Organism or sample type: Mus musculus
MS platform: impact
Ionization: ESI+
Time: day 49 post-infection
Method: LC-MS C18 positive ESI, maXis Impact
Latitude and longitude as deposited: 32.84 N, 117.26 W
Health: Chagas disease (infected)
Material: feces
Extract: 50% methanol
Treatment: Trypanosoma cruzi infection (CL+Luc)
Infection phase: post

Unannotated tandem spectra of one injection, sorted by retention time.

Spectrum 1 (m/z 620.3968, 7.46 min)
|peak_mz|Height|
|---:|---:|
|620.396|100.0|
|585.386|3.6|
|584.886|13.5|
|584.382|21.0|
|385.215|1.8|
|321.243|9.6|
|175.136|2.3|
|131.075|14.3|
|117.096|2.2|
|103.081|2.0|

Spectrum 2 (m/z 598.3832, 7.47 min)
|peak_mz|Height|
|---:|---:|
|598.381|100.0|
|563.376|6.0|
|562.875|14.6|
|562.371|24.6|
|327.177|1.5|
|201.100|1.5|
|189.116|1.8|
|131.074|16.1|
|117.095|2.9|
|103.080|4.7|

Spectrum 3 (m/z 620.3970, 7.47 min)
|peak_mz|Height|
|---:|---:|
|620.394|100.0|
|585.389|3.3|
|584.887|8.7|
|584.385|16.1|
|322.247|1.6|
|321.242|4.8|
|175.135|1.8|
|131.075|10.8|
|117.096|3.7|
|103.080|1.5|

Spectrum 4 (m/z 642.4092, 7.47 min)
|peak_mz|Height|
|---:|---:|
|642.409|100.0|
|613.407|2.2|
|607.406|2.3|
|606.900|4.5|
|606.396|9.6|
|233.182|1.6|
|175.136|4.7|
|131.074|6.0|
|117.096|3.1|
|103.081|2.1|

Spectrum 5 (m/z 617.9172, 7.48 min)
|peak_mz|Height|
|---:|---:|
|591.392|17.7|
|585.389|17.7|
|584.886|69.9|
|584.385|100.0|
|321.241|17.1|
|233.178|17.2|
|175.137|40.2|
|131.075|80.3|
|117.096|25.8|
|103.046|22.7|

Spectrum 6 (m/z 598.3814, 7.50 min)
|peak_mz|Height|
|---:|---:|
|598.381|100.0|
|569.871|1.3|
|569.377|1.6|
|563.375|2.3|
|562.873|3.7|
|562.372|6.1|
|233.176|1.5|
|175.137|3.5|
|131.076|3.6|
|117.095|3.5|

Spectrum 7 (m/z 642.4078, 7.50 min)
|peak_mz|Height|
|---:|---:|
|642.407|100.0|
|613.404|1.9|
|606.891|2.0|
|606.399|2.7|
|565.319|1.4|
|449.232|1.7|
|389.254|1.7|
|175.136|3.1|
|131.076|3.1|
|117.095|4.4|

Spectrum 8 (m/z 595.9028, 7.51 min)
|peak_mz|Height|
|---:|---:|
|593.340|21.1|
|569.880|26.2|
|569.378|41.3|
|562.872|54.0|
|562.370|80.2|
|477.264|24.9|
|233.179|35.0|
|175.136|68.2|
|131.075|42.4|
|117.096|100.0|

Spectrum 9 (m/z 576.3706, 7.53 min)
|peak_mz|Height|
|---:|---:|
|576.369|100.0|
|573.339|1.4|
|547.367|2.2|
|540.858|2.6|
|540.362|3.9|
|175.137|2.7|
|157.127|1.3|
|131.075|1.9|
|117.096|3.2|
|103.045|1.5|

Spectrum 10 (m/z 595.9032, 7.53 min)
|peak_mz|Height|
|---:|---:|
|594.347|36.6|
|569.382|73.2|
|562.870|43.7|
|562.372|63.0|
|477.266|55.1|
|361.185|56.6|
|175.137|76.3|
|131.076|36.1|
|117.096|100.0|
|87.051|41.4|

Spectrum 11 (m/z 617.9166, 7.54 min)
|peak_mz|Height|
|---:|---:|
|616.342|53.5|
|591.391|62.1|
|584.891|66.6|
|579.334|46.0|
|463.251|40.6|
|347.170|56.3|
|175.135|57.6|
|131.076|49.6|
|117.095|100.0|
|103.043|58.1|

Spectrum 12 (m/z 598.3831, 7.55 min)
|peak_mz|Height|
|---:|---:|
|598.382|100.0|
|593.350|1.8|
|569.882|2.2|
|569.380|2.3|
|535.312|1.6|
|477.269|1.5|
|419.226|1.6|
|361.185|1.8|
|175.138|1.8|
|117.096|3.7|
